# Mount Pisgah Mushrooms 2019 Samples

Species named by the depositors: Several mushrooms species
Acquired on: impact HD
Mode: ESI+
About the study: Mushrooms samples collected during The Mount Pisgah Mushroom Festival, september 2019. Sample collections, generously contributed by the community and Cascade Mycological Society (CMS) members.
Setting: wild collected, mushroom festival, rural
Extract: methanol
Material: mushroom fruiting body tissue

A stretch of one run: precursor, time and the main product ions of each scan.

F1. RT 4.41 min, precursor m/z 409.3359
MZ, Relative intensity
409.336, 0.455
407.319, 0.031
378.312, 0.271
377.309, 1.000
359.297, 0.092
279.194, 0.122
152.108, 0.032
151.102, 0.115

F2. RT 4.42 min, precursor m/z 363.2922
MZ, Relative intensity
363.292, 1.000
348.299, 0.048
347.297, 0.356
346.285, 0.052
345.281, 0.194
305.247, 0.019
265.177, 0.016
177.120, 0.031
165.118, 0.011
163.102, 0.014
138.093, 0.022
137.085, 0.031

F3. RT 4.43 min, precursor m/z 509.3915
MZ, Relative intensity
509.391, 1.000
507.375, 0.139
507.346, 0.100
506.389, 0.038
493.321, 0.058
491.384, 0.046
479.305, 0.046
478.368, 0.279
477.365, 0.773
461.296, 0.049
459.353, 0.051
379.252, 0.077
376.255, 0.042
251.164, 0.039

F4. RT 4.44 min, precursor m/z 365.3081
MZ, Relative intensity
365.308, 1.000
363.293, 0.136
363.257, 0.028
348.300, 0.052
347.297, 0.210
346.248, 0.016
345.281, 0.035
345.244, 0.062
305.248, 0.015
289.144, 0.011
177.119, 0.010
138.092, 0.013
137.084, 0.011
137.049, 0.016

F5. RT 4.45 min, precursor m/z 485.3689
MZ, Relative intensity
485.369, 1.000
483.353, 0.150
468.364, 0.173
467.359, 0.494
453.324, 0.029
435.315, 0.045
421.253, 0.031
369.245, 0.091
363.291, 0.039
336.246, 0.031
309.230, 0.031
277.201, 0.036
241.156, 0.090
105.046, 0.036

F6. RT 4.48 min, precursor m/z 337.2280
MZ, Relative intensity
337.225, 0.586
335.210, 0.574
321.250, 0.173
320.247, 1.000
319.227, 0.708
302.237, 0.113
297.251, 0.092
296.246, 0.209
291.231, 0.074
278.235, 0.096
209.111, 0.379
208.153, 0.534
181.116, 0.105
150.106, 0.082

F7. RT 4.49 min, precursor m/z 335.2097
MZ, Relative intensity
335.209, 0.569
320.247, 0.464
319.228, 0.053
302.235, 0.044
297.249, 0.060
296.246, 1.000
278.236, 0.168
208.152, 0.075
196.150, 0.056
182.135, 0.073
163.067, 0.036
152.086, 0.034
140.120, 0.040
124.089, 0.076

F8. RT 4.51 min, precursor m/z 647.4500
MZ, Relative intensity
338.227, 0.031
337.224, 0.221
336.214, 0.191
335.210, 1.000
333.194, 0.111
332.211, 0.047

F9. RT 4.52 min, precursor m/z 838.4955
MZ, Relative intensity
823.471, 0.199
768.464, 0.216
725.405, 0.184
724.403, 0.493
622.393, 0.277
537.337, 0.166
514.304, 0.266
513.300, 1.000
511.284, 0.316
440.245, 0.635
367.226, 0.551
355.189, 0.428
284.148, 0.238
282.169, 0.470

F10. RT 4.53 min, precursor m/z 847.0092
MZ, Relative intensity
823.470, 0.209
768.464, 0.197
725.405, 0.193
724.403, 0.493
622.392, 0.248
535.282, 0.411
514.303, 0.276
513.300, 1.000
511.284, 0.296
440.245, 0.569
367.226, 0.459
355.189, 0.366
284.148, 0.227
282.169, 0.361

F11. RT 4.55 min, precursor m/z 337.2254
MZ, Relative intensity
337.225, 0.498
335.207, 0.072
321.250, 0.044
320.248, 0.372
319.228, 0.045
297.251, 0.159
296.247, 1.000
294.230, 0.090
278.235, 0.227
208.154, 0.049
196.153, 0.052
182.135, 0.056
170.098, 0.051
124.090, 0.094

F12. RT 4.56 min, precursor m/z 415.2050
MZ, Relative intensity
135.058, 0.163
120.065, 0.085
119.062, 1.000
107.061, 0.117
91.027, 0.038

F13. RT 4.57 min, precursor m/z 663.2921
MZ, Relative intensity
338.268, 0.253
337.264, 1.000
335.210, 0.043
290.991, 0.036
247.044, 0.035
234.962, 0.051
229.032, 0.068
211.020, 0.037
173.002, 0.044
154.989, 0.220
98.958, 0.036
95.059, 0.030

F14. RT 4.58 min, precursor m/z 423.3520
MZ, Relative intensity
423.352, 0.498
393.330, 0.035
392.328, 0.276
391.325, 1.000
373.314, 0.071
293.211, 0.114
165.118, 0.090

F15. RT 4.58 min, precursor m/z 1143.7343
MZ, Relative intensity
907.588, 0.165
812.517, 0.193
732.454, 0.147
726.486, 0.371
725.483, 0.769
631.404, 0.291
612.396, 0.371
595.390, 0.300
594.385, 1.000
532.330, 0.272
513.326, 0.274
495.315, 0.349
412.272, 0.271
212.085, 0.206

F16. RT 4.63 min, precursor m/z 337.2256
MZ, Relative intensity
337.225, 0.058
321.251, 0.069
320.248, 0.324
302.237, 0.039
297.250, 0.192
296.247, 1.000
279.239, 0.030
278.235, 0.174
208.153, 0.074
196.152, 0.041
182.135, 0.053
140.121, 0.053
124.089, 0.057
95.059, 0.030

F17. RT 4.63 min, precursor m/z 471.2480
MZ, Relative intensity
471.247, 0.135
469.338, 0.098
454.240, 0.117
453.236, 0.364
441.333, 0.060
440.330, 0.351
439.326, 1.000
368.217, 0.197
351.210, 0.063
350.205, 0.259
341.213, 0.091
292.215, 0.122
213.121, 0.077
115.992, 0.080

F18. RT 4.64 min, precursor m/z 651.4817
MZ, Relative intensity
381.217, 0.053
339.231, 0.033
338.229, 0.189
337.225, 1.000
336.213, 0.105
335.210, 0.383

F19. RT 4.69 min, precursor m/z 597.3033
MZ, Relative intensity
595.414, 0.147
552.378, 0.049
339.276, 0.038
338.268, 0.250
337.264, 1.000
335.066, 0.043
263.222, 0.067
261.024, 0.062
173.002, 0.043
154.990, 0.163
135.094, 0.038
123.093, 0.052
98.959, 0.073
95.059, 0.071

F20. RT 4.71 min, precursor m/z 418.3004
MZ, Relative intensity
418.299, 0.113
403.289, 0.145
385.277, 0.073
157.059, 0.056
156.056, 0.952
111.050, 0.055
110.046, 1.000
95.034, 0.036
83.033, 0.032

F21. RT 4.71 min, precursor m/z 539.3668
MZ, Relative intensity
539.367, 0.697
494.364, 0.140
493.359, 0.403
277.127, 0.369
260.117, 0.062
259.115, 0.509
231.119, 0.230
214.092, 0.227
213.107, 1.000
195.095, 0.121
168.082, 0.159
167.098, 0.157
130.063, 0.294
84.053, 0.238

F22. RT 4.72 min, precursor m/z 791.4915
MZ, Relative intensity
788.525, 0.336
724.402, 0.618
511.286, 0.431
480.271, 0.547
441.244, 0.274
440.247, 0.782
407.222, 0.771
386.239, 0.363
385.237, 1.000
381.252, 0.305
355.191, 0.655
293.200, 0.381
284.148, 0.650
282.168, 0.536

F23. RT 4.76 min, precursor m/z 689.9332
MZ, Relative intensity
597.360, 0.467
579.347, 0.240
557.365, 0.248
505.300, 0.246
397.237, 0.285
359.220, 0.356
341.208, 0.368
327.193, 0.377
298.165, 0.209
280.153, 0.396
231.155, 0.384
228.119, 0.327
226.128, 1.000
167.061, 0.201

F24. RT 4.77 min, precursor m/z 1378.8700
MZ, Relative intensity
1261.792, 0.311
1153.731, 0.232
1020.639, 0.320
922.575, 0.392
921.572, 0.718
822.502, 0.375
804.489, 0.412
709.415, 0.564
696.429, 0.234
623.385, 0.284
622.381, 1.000
523.311, 0.492
505.300, 0.570
397.238, 0.245

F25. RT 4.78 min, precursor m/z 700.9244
MZ, Relative intensity
597.356, 0.115
588.358, 0.095
408.293, 0.168
394.258, 0.179
393.254, 0.804
359.214, 0.108
341.208, 0.086
334.198, 0.115
333.194, 1.000
293.198, 0.101
280.153, 0.117
231.155, 0.114
226.128, 0.211
167.062, 0.089

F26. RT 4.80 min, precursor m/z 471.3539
MZ, Relative intensity
471.353, 1.000
469.366, 0.214
469.282, 0.034
468.363, 0.689
426.278, 0.078
408.266, 0.055
395.255, 0.039
394.250, 0.136
376.239, 0.087
293.200, 0.039
277.208, 0.037
266.164, 0.053
250.165, 0.036
105.044, 0.077

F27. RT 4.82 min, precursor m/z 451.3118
MZ, Relative intensity
451.313, 0.700
449.324, 0.054
431.310, 0.059
420.289, 0.258
419.284, 1.000
402.276, 0.209
401.273, 0.792
383.261, 0.102
373.276, 0.055
323.186, 0.055
305.175, 0.064
273.184, 0.055
175.105, 0.061
97.075, 0.052

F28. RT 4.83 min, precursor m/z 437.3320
MZ, Relative intensity
437.333, 0.368
435.282, 0.151
418.286, 0.178
417.273, 0.104
406.305, 0.244
405.305, 1.000
388.293, 0.153
387.293, 0.358
386.260, 0.139
376.247, 0.168
368.251, 0.097
349.162, 0.182
267.165, 0.115
266.160, 0.524

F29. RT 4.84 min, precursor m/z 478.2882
MZ, Relative intensity
476.294, 0.139
445.277, 0.093
434.281, 0.163
349.158, 0.090
338.267, 0.300
337.264, 1.000
306.269, 0.192
293.199, 0.151
292.217, 0.080
151.092, 0.074
135.095, 0.075
121.077, 0.074
109.076, 0.079
95.059, 0.107

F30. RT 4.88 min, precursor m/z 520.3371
MZ, Relative intensity
520.336, 0.137
502.325, 0.042
337.266, 0.045
307.060, 0.073
185.059, 0.045
184.055, 1.000
124.976, 0.061
104.082, 0.245
86.069, 0.037

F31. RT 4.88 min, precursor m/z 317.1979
MZ, Relative intensity
317.198, 0.070
315.184, 0.172
269.176, 0.055
227.128, 0.081
213.111, 0.172
209.114, 0.080
199.094, 0.178
188.097, 0.210
187.094, 1.000
171.061, 0.139
157.044, 0.084
147.061, 0.098
145.043, 0.067
131.062, 0.087

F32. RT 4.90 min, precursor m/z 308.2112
MZ, Relative intensity
290.199, 0.124
262.203, 0.074
192.121, 0.054
179.088, 0.180
165.090, 0.099
164.087, 1.000
138.105, 0.052
125.073, 0.033
107.061, 0.039

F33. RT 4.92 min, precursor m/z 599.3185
MZ, Relative intensity
341.287, 0.032
340.283, 0.233
339.280, 1.000
265.238, 0.050
261.023, 0.036
173.001, 0.034
154.989, 0.142
98.958, 0.047
95.060, 0.031

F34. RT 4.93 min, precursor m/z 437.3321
MZ, Relative intensity
437.332, 0.148
420.323, 0.037
419.321, 0.073
407.310, 0.043
406.308, 0.275
405.304, 1.000
388.297, 0.061
387.292, 0.184
291.194, 0.034
277.216, 0.047

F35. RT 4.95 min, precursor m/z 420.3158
MZ, Relative intensity
420.313, 0.130
403.289, 0.067
401.275, 0.043
157.059, 0.069
156.056, 1.000
111.049, 0.086
110.046, 0.996

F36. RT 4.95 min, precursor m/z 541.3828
MZ, Relative intensity
541.383, 0.731
539.383, 1.000
496.377, 0.142
496.313, 0.139
495.376, 0.404
277.128, 0.343
259.116, 0.508
231.119, 0.200
214.093, 0.199
213.107, 1.000
168.082, 0.174
167.098, 0.196
130.064, 0.360
84.053, 0.320

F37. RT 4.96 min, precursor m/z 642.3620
MZ, Relative intensity
559.320, 0.095
558.318, 0.323
540.305, 0.162
340.284, 0.211
339.280, 1.000
333.193, 0.131
331.179, 0.122
220.021, 0.074
206.086, 0.075
188.073, 0.255
170.064, 0.048
152.049, 0.101
140.048, 0.071
122.036, 0.072

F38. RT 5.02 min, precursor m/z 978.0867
MZ, Relative intensity
922.540, 0.124
909.529, 0.167
908.525, 0.354
823.473, 0.146
796.432, 0.124
776.461, 0.128
775.456, 0.464
774.454, 1.000
725.407, 0.157
724.403, 0.367
511.287, 0.201
495.291, 0.131
440.245, 0.267
383.210, 0.418

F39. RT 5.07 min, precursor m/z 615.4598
MZ, Relative intensity
320.217, 0.199
319.214, 1.000
301.202, 0.158

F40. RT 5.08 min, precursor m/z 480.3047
MZ, Relative intensity
341.287, 0.032
340.283, 0.249
339.280, 1.000
309.286, 0.052
308.285, 0.157
265.239, 0.043
154.990, 0.058
135.094, 0.042

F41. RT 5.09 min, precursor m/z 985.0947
MZ, Relative intensity
909.529, 0.213
908.527, 0.458
823.471, 0.214
790.477, 0.117
789.474, 0.458
788.471, 1.000
725.404, 0.142
724.402, 0.367
511.286, 0.196
509.306, 0.134
440.245, 0.309
381.243, 0.167
355.190, 0.130
282.170, 0.150

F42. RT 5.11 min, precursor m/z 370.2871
MZ, Relative intensity
370.286, 0.108
339.263, 0.120
338.259, 0.589
320.248, 0.200
294.230, 0.320
228.144, 0.665
224.149, 0.087
211.136, 0.104
210.132, 1.000
198.132, 0.090
182.136, 0.157
129.104, 0.116
121.078, 0.110
97.075, 0.400

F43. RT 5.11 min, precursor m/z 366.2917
MZ, Relative intensity
347.260, 0.143
336.243, 0.070
334.247, 0.291
333.244, 1.000
324.279, 0.113
324.243, 0.069
316.235, 0.127
315.232, 0.447
306.232, 0.115
287.237, 0.069
237.145, 0.074
219.133, 0.075
205.153, 0.312
191.136, 0.068

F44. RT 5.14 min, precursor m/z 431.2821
MZ, Relative intensity
431.282, 0.194
414.290, 0.054
366.283, 0.071
365.280, 0.521
364.277, 1.000
319.272, 0.080
318.270, 0.201
169.040, 0.071
167.037, 0.113
166.033, 0.643
149.005, 0.232
102.030, 0.065
81.042, 0.060
73.995, 0.064

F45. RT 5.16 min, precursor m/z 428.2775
MZ, Relative intensity
365.280, 0.147
364.276, 0.572
318.269, 0.086
261.208, 0.048
167.069, 0.050
166.066, 0.459
166.033, 0.293
149.038, 0.047
149.005, 0.121
121.075, 0.042
121.060, 0.094
120.057, 1.000
93.043, 0.041
73.995, 0.056

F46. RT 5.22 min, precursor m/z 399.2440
MZ, Relative intensity
351.264, 0.226
350.259, 1.000
332.250, 0.090
308.248, 0.085
299.151, 0.154
265.202, 0.037
243.085, 0.040
199.055, 0.658
142.988, 0.219
124.976, 0.188
101.070, 0.205
98.958, 0.389
95.058, 0.040
83.057, 0.055

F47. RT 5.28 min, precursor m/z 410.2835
MZ, Relative intensity
368.308, 0.047
263.223, 0.034
149.044, 0.040
148.039, 0.916
133.077, 0.038
131.030, 0.056
130.027, 1.000
121.077, 0.034
109.076, 0.051
107.060, 0.035
102.029, 0.346
95.059, 0.106
84.017, 0.435
81.042, 0.086

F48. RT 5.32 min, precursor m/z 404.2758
MZ, Relative intensity
341.279, 0.175
340.275, 1.000
299.050, 0.082
295.271, 0.044
294.267, 0.260
281.037, 0.037
277.202, 0.052
264.253, 0.069
225.027, 0.117
223.048, 0.095
166.033, 0.427
151.091, 0.046
149.006, 0.163
102.030, 0.041

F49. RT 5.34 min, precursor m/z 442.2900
MZ, Relative intensity
277.204, 0.276
272.152, 0.097
166.066, 0.314
161.112, 0.070
159.056, 0.113
151.090, 0.167
147.095, 0.049
135.095, 0.052
133.079, 0.060
121.060, 0.094
120.057, 1.000
107.061, 0.059
95.023, 0.048
93.043, 0.057

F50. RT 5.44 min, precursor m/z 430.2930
MZ, Relative intensity
367.294, 0.225
366.292, 1.000
320.285, 0.224
295.216, 0.178
277.204, 0.084
214.128, 0.058
196.116, 0.064
166.033, 0.500
149.005, 0.205
139.089, 0.060
102.030, 0.072
97.074, 0.057
95.059, 0.055
73.995, 0.098

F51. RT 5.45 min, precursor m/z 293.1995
MZ, Relative intensity
293.200, 0.057
177.110, 0.032
152.094, 0.101
151.090, 1.000
95.023, 0.136
91.028, 0.033
81.006, 0.051
79.025, 0.042

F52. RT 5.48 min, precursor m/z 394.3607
MZ, Relative intensity
394.360, 1.000
376.313, 0.170
361.276, 0.079
353.317, 0.198
352.312, 0.843
324.242, 0.053
310.227, 0.079
306.232, 0.157
292.214, 0.109
264.219, 0.054
254.198, 0.060
124.089, 0.048
114.105, 0.049
95.059, 0.060

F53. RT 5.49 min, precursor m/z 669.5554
MZ, Relative intensity
667.483, 0.048
655.503, 0.049
623.023, 0.049
622.026, 0.383
480.367, 0.066
360.243, 0.077
347.266, 0.186
346.262, 1.000
345.230, 0.117
343.215, 0.051
335.122, 0.051
293.203, 0.107
277.204, 0.081
125.074, 0.067

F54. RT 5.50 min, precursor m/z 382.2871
MZ, Relative intensity
338.298, 0.037
311.230, 0.184
310.227, 1.000
306.233, 0.034
293.218, 0.061
292.216, 0.372
275.191, 0.102
274.203, 0.222
264.220, 0.042
247.192, 0.045
214.128, 0.034
154.102, 0.041
152.087, 0.055
124.089, 0.054

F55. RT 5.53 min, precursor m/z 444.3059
MZ, Relative intensity
183.065, 0.033
182.062, 0.414
166.038, 0.087
165.035, 0.739
147.023, 0.074
137.057, 0.075
136.053, 1.000
123.020, 0.146
120.055, 0.066
119.024, 0.032
95.059, 0.034
91.027, 0.042

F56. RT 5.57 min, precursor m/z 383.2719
MZ, Relative intensity
311.231, 0.269
310.227, 1.000
293.215, 0.060
292.216, 0.291
275.189, 0.081
274.204, 0.336
249.207, 0.059
247.190, 0.069
154.102, 0.071
139.090, 0.163
137.073, 0.154
133.079, 0.064
121.078, 0.076
95.059, 0.064

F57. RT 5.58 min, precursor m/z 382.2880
MZ, Relative intensity
311.230, 0.153
310.227, 1.000
293.216, 0.064
292.215, 0.356
275.190, 0.092
274.204, 0.311
264.221, 0.059
247.195, 0.046
214.128, 0.044
194.137, 0.041
154.102, 0.065
124.088, 0.057
120.042, 0.054
119.062, 0.044

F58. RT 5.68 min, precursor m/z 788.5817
MZ, Relative intensity
746.598, 0.129
745.595, 0.523
744.591, 1.000
728.589, 0.049
727.584, 0.188
726.581, 0.366
686.520, 0.097
685.517, 0.236
118.062, 0.112
111.031, 0.039

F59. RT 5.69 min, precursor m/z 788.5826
MZ, Relative intensity
788.578, 0.035
746.598, 0.149
745.595, 0.522
744.592, 1.000
728.590, 0.059
727.585, 0.203
726.581, 0.467
711.555, 0.037
686.521, 0.104
685.517, 0.298
118.062, 0.116
111.031, 0.083

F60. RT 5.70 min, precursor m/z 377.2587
MZ, Relative intensity
375.291, 1.000
358.287, 0.077
357.283, 0.214
331.239, 0.048
309.172, 0.045
293.204, 0.051
259.169, 0.051
156.053, 0.069
150.094, 0.069
149.073, 0.056
147.093, 0.045
110.046, 0.069
107.060, 0.061
79.027, 0.080

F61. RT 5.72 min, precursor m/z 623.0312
MZ, Relative intensity
623.031, 1.000
621.479, 0.087
558.017, 0.253
541.005, 0.104
540.003, 0.937
477.985, 0.345
475.990, 0.185
455.983, 0.138
415.965, 0.096
413.969, 0.080
393.963, 0.181
353.947, 0.057
351.951, 0.063
331.946, 0.071

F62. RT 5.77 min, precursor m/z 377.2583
MZ, Relative intensity
375.294, 1.000
359.265, 0.198
358.278, 0.104
357.283, 0.307
247.199, 0.074
232.179, 0.099
177.120, 0.102
176.108, 0.058
175.102, 0.086
166.067, 0.081
151.097, 0.070
150.093, 0.183
149.086, 0.079
120.056, 0.136

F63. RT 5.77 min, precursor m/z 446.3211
MZ, Relative intensity
443.331, 0.030
183.067, 0.061
182.063, 0.470
166.039, 0.095
165.034, 0.787
147.022, 0.081
137.057, 0.080
136.053, 1.000
123.020, 0.131
119.025, 0.121
91.028, 0.034

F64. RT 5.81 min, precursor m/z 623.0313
MZ, Relative intensity
623.032, 1.000
558.017, 0.213
541.009, 0.120
540.004, 0.867
477.987, 0.290
475.989, 0.194
455.984, 0.165
415.965, 0.092
413.971, 0.111
393.961, 0.132
351.951, 0.070
331.945, 0.104
295.218, 0.055
277.202, 0.056

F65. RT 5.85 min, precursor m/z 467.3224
MZ, Relative intensity
205.080, 0.078
189.055, 0.151
188.052, 1.000
170.040, 0.031
160.073, 0.043
159.071, 0.271
146.039, 0.201
144.059, 0.050
132.058, 0.060
130.041, 0.042

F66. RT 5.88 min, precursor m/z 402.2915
MZ, Relative intensity
402.292, 0.170
166.066, 0.455
150.038, 0.050
135.094, 0.031
131.026, 0.074
121.061, 0.103
120.057, 1.000
109.078, 0.031

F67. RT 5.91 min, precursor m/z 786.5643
MZ, Relative intensity
786.563, 0.273
747.608, 0.162
746.605, 0.307
728.598, 0.109
724.567, 0.221
720.514, 0.082
719.504, 0.130
685.511, 0.079
684.501, 0.182
683.500, 0.559
669.488, 0.104
665.485, 0.092
152.097, 0.546
140.046, 1.000

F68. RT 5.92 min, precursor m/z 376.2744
MZ, Relative intensity
376.271, 0.905
360.301, 0.874
359.299, 0.863
320.217, 0.374
208.189, 0.400
177.125, 0.395
164.119, 0.574
163.101, 0.779
151.102, 0.437
125.074, 0.379
118.061, 0.568
115.051, 0.405
113.046, 0.568
95.034, 1.000

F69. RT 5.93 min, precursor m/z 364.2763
MZ, Relative intensity
364.276, 1.000
347.268, 0.141
346.265, 0.717
318.269, 0.061
248.186, 0.025
246.136, 0.035
222.169, 0.154
220.153, 0.041
156.055, 0.027
125.073, 0.075
110.047, 0.070
109.077, 0.025
97.075, 0.029
95.059, 0.026

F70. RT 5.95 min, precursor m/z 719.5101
MZ, Relative intensity
719.511, 1.000
717.507, 0.052
716.518, 0.031
702.528, 0.032
424.296, 0.045
423.267, 0.047
408.258, 0.023
407.257, 0.037
367.242, 0.051
353.259, 0.025
293.203, 0.031
293.159, 0.049
277.203, 0.025
139.089, 0.026

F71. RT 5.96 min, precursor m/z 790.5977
MZ, Relative intensity
748.613, 0.123
747.610, 0.507
746.606, 1.000
730.602, 0.051
729.600, 0.191
728.596, 0.377
688.535, 0.098
687.531, 0.199
118.062, 0.086
111.031, 0.045

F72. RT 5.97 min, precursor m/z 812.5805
MZ, Relative intensity
812.579, 0.339
751.584, 0.069
750.578, 0.158
711.519, 0.070
710.517, 0.241
709.513, 0.367
696.498, 0.041
695.498, 0.081
691.506, 0.041
153.100, 0.031
152.097, 0.440
141.050, 0.066
140.046, 1.000

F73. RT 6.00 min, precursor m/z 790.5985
MZ, Relative intensity
748.615, 0.124
747.611, 0.568
746.608, 1.000
729.600, 0.211
728.595, 0.344
709.516, 0.095
688.539, 0.099
687.532, 0.202
438.292, 0.183
395.327, 0.095
394.324, 0.267
132.079, 0.326
118.063, 0.080
86.069, 0.061

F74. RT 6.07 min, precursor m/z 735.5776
MZ, Relative intensity
733.559, 0.693
733.484, 0.268
732.556, 1.000
732.476, 0.062
688.564, 0.049
686.550, 0.094
458.263, 0.311
436.279, 0.106
417.269, 0.053
380.279, 0.132
379.274, 0.612
293.198, 0.696
151.089, 0.111
147.056, 0.062

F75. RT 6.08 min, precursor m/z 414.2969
MZ, Relative intensity
367.293, 0.068
366.292, 0.439
320.285, 0.074
151.041, 0.086
150.037, 1.000
135.095, 0.047
135.004, 0.048
134.012, 0.060
133.009, 0.878
121.078, 0.059
105.031, 0.041
104.027, 0.699
102.030, 0.088
95.059, 0.050

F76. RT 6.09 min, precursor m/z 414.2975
MZ, Relative intensity
367.294, 0.122
366.291, 0.429
320.287, 0.099
287.189, 0.054
151.040, 0.082
150.037, 1.000
148.076, 0.069
135.094, 0.053
134.012, 0.044
133.009, 0.622
121.077, 0.066
104.027, 0.669
102.029, 0.095
95.059, 0.062

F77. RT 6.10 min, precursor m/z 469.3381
MZ, Relative intensity
205.079, 0.089
189.056, 0.155
188.052, 1.000
170.041, 0.033
160.074, 0.050
159.071, 0.327
146.038, 0.205
132.057, 0.058
130.043, 0.049

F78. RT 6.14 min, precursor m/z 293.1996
MZ, Relative intensity
177.107, 0.052
165.109, 0.047
152.093, 0.116
151.090, 1.000
150.109, 0.058
150.084, 0.036
131.064, 0.045
121.037, 0.035
119.061, 0.047
105.043, 0.034
95.022, 0.108
91.028, 0.032
83.021, 0.031
81.006, 0.060

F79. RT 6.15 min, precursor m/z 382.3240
MZ, Relative intensity
380.251, 0.076
362.298, 0.083
152.094, 0.052
135.094, 0.141
121.078, 0.216
119.062, 0.053
118.062, 1.000
109.078, 0.059
95.059, 0.168
83.058, 0.074
81.042, 0.140
73.054, 0.064
72.051, 0.755
67.027, 0.049

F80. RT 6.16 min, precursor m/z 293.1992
MZ, Relative intensity
152.094, 0.125
151.091, 1.000
123.054, 0.035
95.023, 0.177
85.036, 0.033
85.002, 0.042
81.008, 0.059

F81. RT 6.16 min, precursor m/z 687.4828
MZ, Relative intensity
687.483, 1.000
685.526, 0.014
685.468, 0.035
684.527, 0.014
561.371, 0.009
547.369, 0.010
392.240, 0.008
391.239, 0.047
375.238, 0.009
336.221, 0.012
335.208, 0.089
293.203, 0.020
277.209, 0.010
113.046, 0.010

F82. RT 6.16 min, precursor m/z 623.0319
MZ, Relative intensity
623.031, 1.000
558.014, 0.263
541.007, 0.107
540.004, 0.784
477.985, 0.252
475.989, 0.140
457.979, 0.070
455.985, 0.099
415.966, 0.120
393.963, 0.144
351.950, 0.064
333.941, 0.055
331.945, 0.095
277.203, 0.064

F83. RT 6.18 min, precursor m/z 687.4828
MZ, Relative intensity
687.482, 1.000
685.465, 0.041
684.468, 0.009
575.493, 0.010
573.373, 0.009
561.376, 0.008
547.366, 0.010
414.286, 0.011
392.242, 0.014
391.239, 0.050
375.246, 0.016
336.213, 0.014
335.211, 0.079
293.198, 0.008

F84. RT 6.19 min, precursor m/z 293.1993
MZ, Relative intensity
293.199, 0.040
177.102, 0.032
173.109, 0.032
165.108, 0.080
159.096, 0.081
152.093, 0.116
151.091, 1.000
149.075, 0.046
131.061, 0.036
111.053, 0.038
107.062, 0.104
105.044, 0.047
95.023, 0.116
81.004, 0.059

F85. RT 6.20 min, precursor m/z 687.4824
MZ, Relative intensity
687.483, 1.000
685.466, 0.058
649.415, 0.005
587.402, 0.010
573.370, 0.006
547.351, 0.007
392.244, 0.013
391.239, 0.037
375.246, 0.008
336.213, 0.009
335.209, 0.060
319.213, 0.010
293.202, 0.006

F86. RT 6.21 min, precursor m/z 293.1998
MZ, Relative intensity
177.108, 0.062
161.074, 0.061
152.095, 0.125
151.091, 1.000
150.105, 0.111
145.079, 0.054
137.073, 0.064
121.077, 0.056
105.044, 0.062
95.059, 0.051
95.022, 0.128
93.042, 0.103
91.030, 0.051
81.006, 0.134

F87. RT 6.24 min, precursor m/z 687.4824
MZ, Relative intensity
687.483, 1.000
685.466, 0.278
684.450, 0.017
653.440, 0.011
652.430, 0.019
651.422, 0.017
573.377, 0.012
547.359, 0.030
409.264, 0.014
391.240, 0.035
335.208, 0.056
295.212, 0.015
293.201, 0.028
166.066, 0.021

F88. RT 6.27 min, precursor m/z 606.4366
MZ, Relative intensity
606.436, 0.236
344.196, 0.184
343.185, 0.160
342.182, 1.000
326.185, 0.131
324.170, 0.255
298.189, 0.167
297.177, 0.138
296.174, 0.736
278.162, 0.108
170.061, 0.301
168.046, 0.754
142.064, 0.146
140.049, 0.087

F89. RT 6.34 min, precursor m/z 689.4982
MZ, Relative intensity
689.497, 1.000
687.479, 0.131
686.470, 0.173
685.466, 0.011
410.252, 0.012
409.251, 0.018
391.241, 0.012
354.226, 0.015
353.221, 0.060
338.268, 0.010
337.263, 0.015
335.215, 0.012
293.198, 0.013
151.092, 0.009

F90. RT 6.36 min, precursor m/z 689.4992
MZ, Relative intensity
689.498, 1.000
687.478, 0.157
686.470, 0.219
685.460, 0.013
571.430, 0.008
409.246, 0.031
354.222, 0.011
353.220, 0.033
339.275, 0.008
337.266, 0.019
335.208, 0.018
318.198, 0.009
293.198, 0.018
151.090, 0.013

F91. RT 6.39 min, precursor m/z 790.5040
MZ, Relative intensity
748.632, 0.084
626.417, 0.088
625.413, 0.182
513.332, 0.112
512.331, 0.362
400.245, 0.154
399.243, 0.743
314.194, 0.089
271.198, 0.129
270.193, 0.914
243.118, 0.109
242.197, 1.000
215.120, 0.095
86.069, 0.151
